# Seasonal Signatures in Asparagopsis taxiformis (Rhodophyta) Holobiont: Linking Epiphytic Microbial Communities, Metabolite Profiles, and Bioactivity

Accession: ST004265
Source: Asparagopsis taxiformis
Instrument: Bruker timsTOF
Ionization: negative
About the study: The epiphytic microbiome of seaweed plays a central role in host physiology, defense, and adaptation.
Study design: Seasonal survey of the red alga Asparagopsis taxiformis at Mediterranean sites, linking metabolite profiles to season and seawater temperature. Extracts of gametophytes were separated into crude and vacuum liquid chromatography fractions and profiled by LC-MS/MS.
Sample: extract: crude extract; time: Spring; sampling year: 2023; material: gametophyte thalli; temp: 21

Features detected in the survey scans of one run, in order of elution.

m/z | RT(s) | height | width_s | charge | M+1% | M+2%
195.9059 | 723 | 7.7e3 | 55 | - | - | -
244.8750 | 723 | 7.3e3 | 47 | - | - | -
194.9059 | 725 | 4.3e4 | 62 | - | - | -
176.8953 | 725 | 4.9e3 | 64 | - | - | -
612.7970 | 731 | 7.6e3 | 24 | - | - | -
367.8830 | 731 | 5.5e3 | 22 | 1 | 31 | -
440.8605 | 732 | 1.4e4 | 31 | - | - | -
228.9320 | 733 | 2.1e4 | 50 | - | - | -
294.9040 | 733 | 1.9e4 | 40 | - | - | -
506.8326 | 733 | 9.5e3 | 29 | - | - | -
546.8252 | 733 | 5.2e3 | 29 | - | - | -
400.8683 | 735 | 2.8e4 | 32 | 1 | 7 | -
312.9144 | 735 | 1.0e4 | 45 | - | - | -
347.8868 | 736 | 6.4e3 | 26 | - | - | -
334.8965 | 737 | 2.7e4 | 39 | - | - | -
144.9755 | 738 | 9.2e3 | 56 | - | - | -
206.9500 | 739 | 1.4e4 | 52 | - | - | -
100.9857 | 739 | 7.4e3 | 61 | - | - | -
188.9394 | 740 | 2.6e4 | 58 | - | - | -
272.8835 | 749 | 5.1e3 | 82 | - | - | -
141.0169 | 797 | 5.0e3 | 120 | - | - | -
222.9152 | 813 | 4.4e3 | 56 | - | - | -
400.8683 | 817 | 1.0e4 | 34 | - | - | -
144.9647 | 821 | 4.3e3 | 12 | - | - | -
239.0778 | 823 | 3.6e4 | 11 | 1 | 16 | 10
221.0674 | 823 | 5.7e3 | 10 | - | - | -
301.0524 | 823 | 5.2e3 | 11 | - | - | -
236.1058 | 824 | 1.6e4 | 6 | 1 | 19 | -
261.0600 | 824 | 8.1e3 | 11 | - | - | -
293.1762 | 826 | 5.0e4 | 7 | 1 | 21 | -
221.1546 | 826 | 1.0e4 | 7 | - | - | -
220.1470 | 826 | 6.9e3 | 6 | - | - | -
244.8751 | 830 | 5.1e3 | 41 | - | - | -
277.1843 | 835 | 5.2e3 | 7 | - | - | -
235.1216 | 836 | 1.2e4 | 5 | - | - | -
221.1547 | 836 | 7.4e3 | 6 | - | - | -
119.0350 | 851 | 5.2e3 | 20 | - | - | -
365.1641 | 860 | 1.0e4 | 33 | 1 | 30 | 15
305.1976 | 862 | 2.4e4 | 39 | - | - | -
408.2674 | 862 | 7.8e3 | 40 | - | - | -
